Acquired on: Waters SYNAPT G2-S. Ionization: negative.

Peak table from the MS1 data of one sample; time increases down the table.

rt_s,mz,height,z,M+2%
443,277.1082,2.5e2,-,-
444,263.1278,8.1e2,-,-
444,240.9092,7.6e2,-,-
444,351.2066,7.2e2,-,-
444,230.9551,4.5e2,-,-
444,485.1774,4.3e2,-,-
444,231.1014,4.2e2,-,-
444,469.1443,3.3e2,-,-
444,211.9070,2.9e2,-,-
445,417.2124,9.9e2,-,-
445,195.0695,7.3e2,-,-
445,231.9303,6.1e2,-,-
445,342.1003,5.0e2,-,-
445,295.1544,4.9e2,-,-
445,471.1111,4.3e2,-,-
445,451.1273,4.0e2,-,-
445,495.1273,3.8e2,-,-
445,448.1258,3.7e2,-,-
445,185.1167,3.4e2,-,-
445,351.1824,3.4e2,-,-
445,233.1535,3.1e2,-,-
445,583.0743,1.9e2,-,-
446,187.9414,6.5e2,-,-
446,166.9099,5.5e2,-,-
446,310.1639,5.3e2,-,-
446,367.1773,4.9e2,-,-
446,387.0961,3.4e2,-,-
446,83.0238,2.3e2,-,-
447,309.1723,8.2e2,-,-
447,263.8630,7.7e2,-,-
447,448.1192,6.8e2,-,-
447,419.1649,6.7e2,-,-
447,420.8377,4.3e2,-,-
447,228.9574,3.9e2,-,-
447,339.1802,3.8e2,-,-
447,150.9813,2.1e2,-,-
448,464.1134,6.0e2,-,-
448,304.9142,5.2e2,-,-
448,484.0952,4.0e2,-,-
448,453.7886,3.4e2,-,-
